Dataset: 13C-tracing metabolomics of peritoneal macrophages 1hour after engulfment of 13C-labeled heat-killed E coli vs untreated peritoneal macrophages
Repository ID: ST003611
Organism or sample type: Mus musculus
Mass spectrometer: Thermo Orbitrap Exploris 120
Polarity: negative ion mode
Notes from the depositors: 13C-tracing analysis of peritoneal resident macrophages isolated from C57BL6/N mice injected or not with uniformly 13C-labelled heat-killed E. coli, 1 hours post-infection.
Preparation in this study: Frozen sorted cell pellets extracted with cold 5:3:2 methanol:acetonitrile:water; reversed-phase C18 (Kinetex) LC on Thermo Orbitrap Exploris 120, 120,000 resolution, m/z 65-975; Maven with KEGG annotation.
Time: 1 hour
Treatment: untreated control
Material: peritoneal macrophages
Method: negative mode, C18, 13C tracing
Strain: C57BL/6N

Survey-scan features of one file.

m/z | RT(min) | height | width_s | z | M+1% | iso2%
134.895 | 0.84 | 3.0e5 | 2 | - | - | -
192.965 | 0.84 | 1.1e5 | 31 | - | - | -
187.010 | 0.85 | 1.3e5 | 4 | 1 | 9 | -
159.015 | 0.86 | 1.4e5 | 10 | - | - | -
234.976 | 0.87 | 9.7e5 | 4 | - | - | -
201.026 | 0.87 | 7.9e5 | 31 | - | - | -
103.040 | 0.87 | 3.5e5 | 2 | - | - | -
193.963 | 0.87 | 1.9e5 | 40 | 1 | 5 | -
78.959 | 0.87 | 1.5e5 | 11 | - | - | -
203.023 | 0.87 | 1.2e5 | 29 | - | - | -
134.895 | 0.89 | 3.3e5 | 2 | - | - | -
202.026 | 0.89 | 1.0e5 | 26 | 1 | 20 | -
80.917 | 0.89 | 6.2e5 | 13 | - | - | -
78.919 | 0.89 | 6.0e5 | 2 | - | - | -
174.992 | 0.91 | 5.7e5 | 2 | - | - | -
134.895 | 0.91 | 2.9e5 | 2 | - | - | -
114.934 | 0.91 | 1.1e5 | 32 | - | - | -
103.040 | 0.92 | 3.0e5 | 2 | - | - | -
78.919 | 0.93 | 5.7e5 | 1 | - | - | -
103.040 | 0.93 | 3.2e5 | 2 | - | - | -
157.123 | 0.93 | 1.7e5 | 5 | - | - | -
174.992 | 0.94 | 5.5e5 | 13 | - | - | -
194.906 | 0.94 | 4.6e5 | 16 | - | - | -
83.025 | 0.94 | 4.0e5 | 13 | - | - | -
101.024 | 0.94 | 1.9e5 | 9 | - | - | -
132.982 | 0.94 | 1.6e5 | 14 | - | - | -
85.029 | 0.94 | 8.9e4 | 47 | - | - | -
127.001 | 0.95 | 2.3e5 | 4 | - | - | -
98.025 | 0.95 | 1.4e5 | 7 | - | - | -
87.045 | 0.95 | 1.1e5 | 39 | - | - | -
89.024 | 0.96 | 2.1e5 | 2 | - | - | -
78.919 | 0.97 | 5.8e5 | 2 | - | - | -
157.123 | 0.97 | 1.5e5 | 2 | - | - | -
115.040 | 0.98 | 1.2e5 | 9 | - | - | -
78.919 | 0.98 | 5.7e5 | 2 | - | - | -
109.041 | 0.98 | 8.5e4 | 8 | - | - | -
103.040 | 0.99 | 4.4e5 | 4 | - | - | -
89.024 | 0.99 | 2.1e5 | 2 | - | - | -
173.082 | 0.99 | 9.6e4 | 4 | - | - | -
134.895 | 0.99 | 3.4e5 | 4 | - | - | -
157.123 | 1.01 | 1.5e5 | 1 | - | - | -
97.041 | 1.01 | 9.6e4 | 8 | - | - | -
134.895 | 1.02 | 2.6e5 | 2 | - | - | -
126.905 | 1.02 | 1.4e5 | 3 | - | - | -
164.072 | 1.03 | 8.7e4 | 14 | 1 | 13 | -
89.024 | 1.04 | 2.0e5 | 4 | - | - | -
101.024 | 1.04 | 1.8e5 | 5 | - | - | -
80.917 | 1.06 | 6.1e5 | 11 | - | - | -
78.919 | 1.06 | 6.0e5 | 4 | - | - | -
134.895 | 1.07 | 2.7e5 | 5 | - | - | -
97.041 | 1.08 | 9.8e4 | 1 | - | - | -
75.009 | 1.08 | 1.6e5 | 4 | - | - | -
78.919 | 1.10 | 6.2e5 | 4 | - | - | -
157.123 | 1.10 | 1.7e5 | 10 | - | - | -
97.041 | 1.10 | 9.2e4 | 1 | - | - | -
89.024 | 1.11 | 2.0e5 | 3 | - | - | -
83.025 | 1.11 | 6.0e5 | 11 | - | - | -
75.009 | 1.11 | 1.7e5 | 2 | - | - | -
97.041 | 1.11 | 1.0e5 | 2 | - | - | -
109.041 | 1.11 | 8.4e4 | 7 | - | - | -
120.032 | 1.12 | 2.4e5 | 4 | - | - | -
86.025 | 1.14 | 1.1e5 | 2 | - | - | -
78.919 | 1.14 | 5.8e5 | 3 | - | - | -
134.895 | 1.15 | 4.1e5 | 4 | - | - | -
117.929 | 1.15 | 2.1e5 | 2 | - | - | -
94.981 | 1.15 | 9.7e4 | 5 | - | - | -
126.905 | 1.15 | 1.6e5 | 9 | - | - | -
83.025 | 1.16 | 5.9e5 | 7 | - | - | -
89.024 | 1.16 | 2.1e5 | 2 | - | - | -
68.014 | 1.16 | 2.1e5 | 27 | - | - | -
98.025 | 1.16 | 1.8e5 | 16 | 1 | 9 | -
75.009 | 1.16 | 1.7e5 | 2 | - | - | -
109.041 | 1.16 | 8.6e4 | 13 | - | - | -
97.041 | 1.17 | 1.1e5 | 3 | - | - | -
121.030 | 1.18 | 2.1e5 | 2 | - | - | -
115.040 | 1.19 | 1.2e5 | 9 | - | - | -
115.051 | 1.19 | 9.2e4 | 19 | - | - | -
112.986 | 1.19 | 1.1e5 | 10 | - | - | -
80.917 | 1.20 | 6.4e5 | 11 | - | - | -
218.006 | 1.20 | 1.6e5 | 25 | 1 | 20 | -
97.041 | 1.20 | 1.2e5 | 6 | - | - | -
126.965 | 1.20 | 8.3e5 | 17 | - | - | -
299.006 | 1.21 | 8.2e4 | 27 | - | - | -
127.001 | 1.21 | 3.4e5 | 21 | - | - | -
74.025 | 1.21 | 1.3e5 | 8 | - | - | -
202.987 | 1.22 | 4.7e5 | 23 | - | - | -
157.123 | 1.22 | 1.7e5 | 6 | - | - | -
78.919 | 1.22 | 5.9e5 | 2 | - | - | -
103.040 | 1.22 | 3.8e5 | 4 | - | - | -
177.968 | 1.22 | 3.3e5 | 38 | - | - | -
89.024 | 1.22 | 2.2e5 | 3 | - | - | -
220.960 | 1.22 | 1.6e5 | 37 | 1 | 8 | 44
238.969 | 1.22 | 1.6e5 | 38 | - | - | -
221.958 | 1.23 | 2.7e5 | 39 | - | - | -
126.905 | 1.23 | 1.6e5 | 12 | - | - | -
174.955 | 1.23 | 1.5e5 | 11 | - | - | -
96.970 | 1.24 | 4.3e5 | 3 | - | - | -
96.970 | 1.24 | 4.1e5 | 2 | - | - | -
235.980 | 1.26 | 9.4e4 | 1 | - | - | -
78.919 | 1.27 | 5.9e5 | 2 | - | - | -
